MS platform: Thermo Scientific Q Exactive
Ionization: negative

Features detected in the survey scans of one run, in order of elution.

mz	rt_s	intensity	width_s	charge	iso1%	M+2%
220.971	698	5.8e4	21	-	-	-
366.178	698	5.8e4	7	-	-	-
125.035	698	5.6e4	10	-	-	-
463.107	698	5.4e4	6	-	-	-
442.086	698	5.1e4	13	-	-	-
283.020	698	4.3e4	27	-	-	-
393.086	699	2.2e5	8	-	-	-
274.061	699	2.2e5	18	-	-	-
135.894	699	2.0e5	27	-	-	-
233.150	699	2.0e5	10	-	-	-
292.034	699	1.6e5	11	-	-	-
258.083	699	1.4e5	20	-	-	-
319.127	699	1.2e5	13	-	-	-
349.091	699	1.1e5	10	-	-	-
415.068	699	9.6e4	7	-	-	-
236.096	699	9.6e4	15	-	-	-
130.135	699	9.1e4	18	-	-	-
100.933	699	8.1e4	13	-	-	-
214.048	699	6.6e4	15	-	-	-
351.087	699	6.4e4	7	-	-	-
379.091	699	5.8e4	15	-	-	-
129.019	699	5.5e4	17	-	-	-
171.041	699	5.5e4	6	-	-	-
560.165	699	5.2e4	10	-	-	-
294.029	699	5.0e4	18	-	-	-
218.103	699	4.9e4	11	-	-	-
132.923	699	4.7e4	7	-	-	-
205.004	699	4.4e4	11	-	-	-
123.946	699	4.2e4	21	-	-	-
379.112	701	3.1e5	10	-	-	-
156.064	701	2.6e5	13	-	-	-
180.144	701	1.6e5	8	-	-	-
155.082	701	1.5e5	8	-	-	-
192.061	701	1.4e5	8	-	-	-
315.113	701	1.3e5	8	-	-	-
224.165	701	1.2e5	20	-	-	-
132.900	701	1.2e5	26	-	-	-
200.054	701	1.1e5	13	-	-	-
356.171	701	1.1e5	26	-	-	-
95.980	701	8.5e4	28	-	-	-
352.093	701	7.8e4	8	-	-	-
315.141	701	7.5e4	13	-	-	-
260.007	701	7.2e4	11	-	-	-
331.119	701	7.0e4	8	-	-	-
225.051	701	6.8e4	13	-	-	-
289.108	701	5.9e4	8	-	-	-
118.051	701	5.1e4	17	-	-	-
458.070	701	5.0e4	8	-	-	-
354.086	701	4.8e4	11	-	-	-
185.082	701	4.4e4	59	-	-	-
206.020	701	4.1e4	27	-	-	-
121.072	701	4.0e4	53	-	-	-
254.106	702	1.9e5	11	-	-	-
236.105	702	1.5e5	18	-	-	-
232.050	702	1.3e5	18	-	-	-
139.043	702	1.1e5	13	-	-	-
215.837	702	9.1e4	36	-	-	-
236.063	702	9.0e4	11	-	-	-
212.834	702	9.0e4	10	-	-	-
215.997	702	8.8e4	14	-	-	-
121.014	702	8.4e4	17	-	-	-
242.052	702	6.7e4	16	-	-	-
534.151	702	6.1e4	14	-	-	-
425.123	702	5.5e4	14	-	-	-
327.086	702	5.2e4	21	-	-	-
110.025	702	5.0e4	14	-	-	-
327.181	702	4.1e4	23	-	-	-
146.082	702	4.1e4	10	-	-	-
210.999	703	2.4e5	40	-	-	-
174.030	703	2.2e5	16	-	-	-
76.970	703	1.9e5	27	-	-	-
92.928	703	1.8e5	16	-	-	-
173.056	703	1.3e5	7	-	-	-
157.098	703	1.2e5	13	-	-	-
215.033	703	1.1e5	14	-	-	-
238.067	703	1.1e5	14	-	-	-
114.056	703	1.0e5	24	-	-	-
137.892	703	7.9e4	26	-	-	-
247.990	703	7.8e4	28	-	-	-
267.090	703	7.0e4	20	-	-	-
120.020	703	6.9e4	21	-	-	-
96.977	703	6.7e4	30	-	-	-
329.152	703	6.0e4	14	-	-	-
78.919	703	5.7e4	21	-	-	-
180.041	703	5.1e4	28	-	-	-
284.267	703	4.9e4	33	-	-	-
151.948	703	4.7e4	21	-	-	-
156.005	703	4.2e4	28	-	-	-
309.101	703	4.1e4	14	-	-	-
225.015	705	3.1e5	20	1	9	-
116.934	705	3.1e5	60	-	-	-
117.115	705	2.5e5	14	-	-	-
171.066	705	2.2e5	13	-	-	-
121.944	705	1.2e5	21	-	-	-
127.076	705	1.1e5	11	-	-	-
149.944	705	9.6e4	40	-	-	-
173.004	705	9.4e4	14	-	-	-
190.039	705	8.7e4	15	-	-	-
235.181	705	5.9e4	23	-	-	-
136.893	705	5.8e4	26	-	-	-
295.125	705	5.4e4	11	-	-	-
262.028	705	4.9e4	16	-	-	-
320.028	705	4.9e4	16	-	-	-
314.053	705	4.7e4	18	-	-	-
210.015	705	4.7e4	33	-	-	-
180.030	705	4.2e4	31	-	-	-
309.171	705	4.2e4	25	-	-	-
193.025	705	4.0e4	24	-	-	-
176.983	705	4.0e4	7	-	-	-
337.136	705	4.0e4	11	-	-	-
116.057	706	1.7e5	7	-	-	-
166.983	706	1.3e5	42	-	-	-
94.925	706	1.2e5	18	-	-	-
99.926	706	1.2e5	24	-	-	-
74.024	706	8.2e4	19	-	-	-
122.024	706	6.8e4	30	-	-	-
176.027	706	6.6e4	16	-	-	-
170.082	706	6.2e4	31	-	-	-
280.078	706	5.5e4	16	-	-	-
119.947	708	2.8e5	21	-	-	-
250.981	708	1.4e5	27	-	-	-
106.041	708	9.9e4	21	-	-	-
164.035	708	6.0e4	37	-	-	-
157.050	708	5.5e4	48	-	-	-
128.045	708	4.4e4	26	-	-	-
281.248	709	1.1e5	7	-	-	-
232.979	709	6.6e4	30	-	-	-
80.917	709	5.1e4	27	-	-	-
209.934	709	4.3e4	20	-	-	-
263.083	709	4.3e4	50	-	-	-
154.947	710	2.4e5	23	-	-	-
210.931	710	1.8e5	21	-	-	-
183.004	710	1.0e5	27	-	-	-
166.014	710	9.5e4	44	-	-	-
195.906	710	8.1e4	21	-	-	-
286.912	710	6.5e4	13	-	-	-
252.978	710	5.5e4	28	-	-	-
290.037	710	4.4e4	10	-	-	-
139.999	712	6.9e4	10	-	-	-
96.009	712	6.0e4	23	-	-	-
232.924	712	4.8e4	14	-	-	-
272.883	712	4.7e4	11	-	-	-
173.957	712	4.0e4	19	-	-	-
172.958	713	4.0e5	24	-	-	-
165.019	713	2.9e5	13	1	10	-
196.994	713	1.5e5	23	-	-	-
313.931	713	8.4e4	13	-	-	-
201.049	713	7.9e4	20	-	-	-
99.006	715	2.7e5	33	-	-	-
236.953	715	1.5e5	23	-	-	-
188.905	715	5.8e4	30	-	-	-
246.981	715	5.2e4	28	-	-	-
278.000	716	2.6e5	30	-	-	-
181.009	716	1.5e5	19	-	-	-
204.970	716	8.1e4	21	-	-	-
101.981	716	5.3e4	17	-	-	-
187.097	718	1.2e5	10	-	-	-
193.911	718	4.9e4	24	-	-	-
127.001	718	4.4e4	34	-	-	-
348.139	719	3.4e5	13	1	9	-
347.140	719	1.2e5	7	-	-	-
143.991	719	9.8e4	17	-	-	-
320.047	719	6.0e4	13	-	-	-
411.135	719	4.5e4	10	-	-	-
116.972	721	1.7e5	26	-	-	-
283.141	721	7.9e4	17	-	-	-
229.009	721	5.1e4	44	-	-	-
120.987	721	4.3e4	50	-	-	-
285.001	722	1.8e5	9	-	-	-
141.070	722	7.0e4	18	-	-	-
192.958	722	4.2e4	24	-	-	-
74.999	723	1.8e5	4	-	-	-
312.988	723	1.4e5	10	-	-	-
289.050	723	9.4e4	13	-	-	-
475.133	723	8.9e4	10	-	-	-
299.006	723	8.0e4	16	-	-	-
248.973	723	6.2e4	106	-	-	-
223.020	725	1.4e5	17	-	-	-
129.092	725	1.3e5	189	-	-	-
158.939	725	1.1e5	14	-	-	-
145.030	725	9.6e4	13	-	-	-
207.058	725	8.2e4	8	-	-	-
534.222	725	5.7e4	8	-	-	-
469.224	725	4.9e4	11	-	-	-
240.155	725	4.4e4	14	-	-	-
267.000	725	4.1e4	21	-	-	-
143.023	726	3.7e5	25	-	-	-
72.993	726	3.6e5	11	-	-	-
470.228	726	3.1e5	15	-	-	-
160.089	726	1.5e5	16	-	-	-
103.022	726	1.4e5	7	-	-	-
303.158	726	8.5e4	21	-	-	-
285.148	726	6.1e4	17	-	-	-
196.025	726	5.9e4	18	-	-	-
158.033	726	5.5e4	11	-	-	-
157.024	726	5.2e4	42	-	-	-
265.002	726	4.7e4	13	-	-	-
122.024	726	4.5e4	13	-	-	-
220.996	726	4.0e4	17	-	-	-
135.045	728	2.1e5	61	-	-	-
94.972	728	8.4e4	24	-	-	-
220.153	728	5.4e4	25	-	-	-
76.039	729	4.2e5	7	-	-	-
110.045	729	2.6e5	7	-	-	-
223.157	729	2.1e5	17	-	-	-
246.065	729	7.2e4	13	-	-	-
158.126	729	5.1e4	116	-	-	-
263.012	729	5.0e4	13	-	-	-
543.191	729	4.7e4	19	-	-	-
330.114	729	4.5e4	11	-	-	-
120.987	729	4.5e4	12	-	-	-
72.993	730	4.0e5	18	-	-	-
267.079	730	3.8e5	36	-	-	-
250.076	730	3.2e5	35	-	-	-
211.072	730	1.6e5	25	-	-	-
247.945	730	1.4e5	8	-	-	-
222.054	730	1.1e5	17	-	-	-
407.136	730	1.0e5	27	-	-	-
163.040	730	9.6e4	8	-	-	-
116.035	730	6.8e4	13	-	-	-
196.061	732	3.4e5	34	-	-	-
77.015	732	3.1e5	13	-	-	-
334.127	732	2.6e5	19	-	-	-
156.027	732	2.1e5	41	-	-	-
86.025	732	1.2e5	28	-	-	-
326.097	732	7.5e4	17	-	-	-
402.161	732	7.3e4	15	-	-	-
232.013	732	6.2e4	7	-	-	-
127.040	732	6.1e4	123	-	-	-
94.038	733	4.3e5	8	-	-	-
123.004	733	3.6e5	7	-	-	-
166.996	733	3.1e5	7	-	-	-
105.003	733	2.6e5	7	-	-	-
223.155	733	2.2e5	14	-	-	-
148.996	733	2.0e5	8	-	-	-
370.929	733	1.7e5	8	-	-	-
564.224	733	1.6e5	26	-	-	-
275.108	733	1.5e5	22	-	-	-
205.051	733	1.3e5	17	-	-	-
200.020	733	9.5e4	7	-	-	-
251.097	733	7.0e4	17	-	-	-
185.028	733	6.6e4	7	-	-	-
219.046	735	2.4e5	25	-	-	-
85.029	735	1.1e5	10	-	-	-
174.037	735	1.1e5	17	-	-	-
130.135	735	8.1e4	21	-	-	-
377.079	735	6.4e4	8	-	-	-
123.092	736	4.3e5	17	-	-	-
167.135	736	3.7e5	17	-	-	-
105.072	736	3.2e5	10	-	-	-
184.153	736	2.6e5	15	-	-	-
367.153	736	2.3e5	22	-	-	-
185.105	736	2.3e5	18	-	-	-
228.082	736	2.0e5	18	-	-	-
278.118	736	2.0e5	18	-	-	-
365.139	736	1.8e5	18	-	-	-
382.145	736	1.1e5	17	-	-	-
93.038	736	1.0e5	17	-	-	-
143.035	736	9.5e4	8	-	-	-
402.107	736	9.1e4	19	-	-	-
145.062	736	7.8e4	12	-	-	-
168.070	736	7.5e4	15	-	-	-
259.076	737	4.1e5	32	-	-	-
316.171	737	3.6e5	21	-	-	-
91.058	737	3.5e5	12	-	-	-
215.033	737	2.5e5	26	-	-	-
365.146	737	1.9e5	22	-	-	-
219.009	737	1.9e5	17	-	-	-
71.013	737	1.8e5	22	-	-	-
113.024	737	1.6e5	26	-	-	-
222.059	737	1.1e5	19	-	-	-
136.040	737	1.0e5	8	-	-	-
230.078	737	9.6e4	24	-	-	-
343.065	737	8.8e4	21	-	-	-
183.102	737	7.9e4	12	-	-	-
121.041	737	7.2e4	17	-	-	-
182.066	739	3.1e5	17	-	-	-
148.997	739	3.0e5	15	-	-	-
225.054	739	2.7e5	26	-	-	-
222.943	739	2.3e5	17	-	-	-
130.041	739	2.0e5	19	-	-	-
149.114	739	1.7e5	15	-	-	-
214.072	739	1.6e5	11	-	-	-
116.034	739	1.6e5	7	-	-	-
301.152	739	1.4e5	19	-	-	-
156.066	739	1.3e5	15	-	-	-
378.909	739	1.1e5	21	-	-	-
308.128	739	8.7e4	10	-	-	-
154.001	739	8.7e4	17	-	-	-
89.016	739	8.4e4	10	-	-	-
107.053	739	8.2e4	15	-	-	-
242.052	739	7.2e4	25	-	-	-
273.103	739	4.4e4	39	-	-	-
71.032	739	4.3e4	18	-	-	-
154.124	739	4.3e4	8	-	-	-
369.153	740	4.3e5	15	-	-	-
243.091	740	4.1e5	17	-	-	-
169.070	740	3.9e5	22	-	-	-
479.259	740	3.8e5	26	-	-	-
370.931	740	2.9e5	14	-	-	-
88.039	740	2.7e5	21	-	-	-
281.108	740	2.5e5	24	-	-	-
261.092	740	2.5e5	18	-	-	-
232.077	740	2.4e5	18	-	-	-
430.177	740	1.3e5	11	-	-	-
277.087	740	1.3e5	22	-	-	-
307.113	740	1.3e5	14	-	-	-
484.243	740	1.0e5	17	-	-	-
353.149	740	9.6e4	11	-	-	-
249.068	740	8.8e4	24	-	-	-
138.067	740	8.8e4	7	-	-	-
433.160	740	8.1e4	11	-	-	-
219.945	740	4.3e4	25	-	-	-
77.015	741	4.5e5	10	-	-	-
117.033	741	4.4e5	21	-	-	-
186.077	741	3.5e5	19	-	-	-
183.060	741	3.4e5	32	-	-	-
120.045	741	3.2e5	18	-	-	-
371.386	741	2.7e5	8	-	-	-
119.035	741	2.2e5	24	-	-	-
564.233	741	2.0e5	26	-	-	-
146.024	741	1.6e5	10	-	-	-
350.155	741	1.5e5	26	-	-	-
161.045	741	1.5e5	15	-	-	-
327.088	741	1.5e5	21	-	-	-
372.160	741	1.3e5	7	-	-	-
287.090	741	1.2e5	24	-	-	-
180.059	741	1.1e5	12	-	-	-
368.149	741	4.7e4	15	-	-	-
167.134	743	3.9e5	10	-	-	-
166.996	743	3.8e5	7	-	-	-
91.058	743	3.5e5	7	-	-	-
105.072	743	3.4e5	10	-	-	-
239.077	743	3.1e5	19	-	-	-
184.152	743	2.7e5	10	-	-	-
107.042	743	2.0e5	17	-	-	-
453.162	743	1.7e5	22	-	-	-
121.032	743	1.6e5	25	-	-	-
99.027	743	1.6e5	21	-	-	-
201.071	743	1.5e5	24	-	-	-
136.024	743	1.4e5	14	-	-	-
116.025	743	1.1e5	14	-	-	-
343.074	743	1.1e5	10	-	-	-
136.102	743	1.1e5	19	-	-	-
270.092	743	9.9e4	15	-	-	-
244.215	743	7.4e4	11	-	-	-
152.046	744	2.5e5	22	-	-	-
86.051	744	2.4e5	18	-	-	-
151.059	744	2.3e5	14	-	-	-
165.059	744	2.0e5	19	-	-	-
229.066	744	1.9e5	19	-	-	-
159.077	744	1.9e5	17	-	-	-
232.085	744	1.8e5	17	-	-	-
219.009	744	1.7e5	8	-	-	-
108.029	744	1.4e5	24	-	-	-
138.056	744	1.1e5	12	-	-	-
90.028	744	9.9e4	24	-	-	-
279.058	744	8.8e4	11	-	-	-
217.030	744	8.3e4	10	-	-	-
274.087	744	7.5e4	12	-	-	-
331.181	744	7.4e4	7	-	-	-
397.156	744	4.1e4	21	-	-	-
77.015	746	3.7e5	27	-	-	-
89.015	746	2.7e5	22	-	-	-
76.028	746	1.9e5	21	-	-	-
377.139	746	1.8e5	20	-	-	-
317.117	746	1.7e5	19	-	-	-
152.055	746	1.7e5	22	-	-	-
413.116	746	1.3e5	26	-	-	-
157.087	746	1.2e5	160	-	-	-
379.379	746	1.1e5	10	-	-	-
134.036	746	1.1e5	38	-	-	-
181.054	746	9.4e4	23	-	-	-
90.046	746	8.4e4	10	-	-	-
147.048	746	7.8e4	21	-	-	-
116.035	746	7.5e4	23	-	-	-
218.043	746	6.0e4	10	-	-	-
158.082	747	8.8e4	29	-	-	-
185.118	747	6.4e4	159	-	-	-
73.048	747	5.1e4	19	-	-	-
563.229	747	5.1e4	26	-	-	-
283.053	747	5.0e4	34	-	-	-
210.076	747	5.0e4	4	-	-	-
212.068	748	3.6e5	25	-	-	-
72.993	748	3.6e5	17	-	-	-
221.154	748	1.2e5	11	-	-	-
165.050	748	8.6e4	60	-	-	-
166.026	748	8.2e4	25	-	-	-
159.085	748	7.7e4	116	-	-	-
373.125	748	7.6e4	15	-	-	-
400.155	748	6.1e4	10	-	-	-
480.262	748	5.8e4	15	-	-	-
180.038	748	4.2e4	69	-	-	-
267.090	748	4.1e4	43	-	-	-
380.146	748	4.0e4	10	-	-	-
220.949	750	3.9e5	8	-	-	-
143.023	750	3.5e5	18	-	-	-
221.158	750	3.2e5	11	-	-	-
74.003	750	2.7e5	13	-	-	-
74.044	750	2.1e5	8	-	-	-
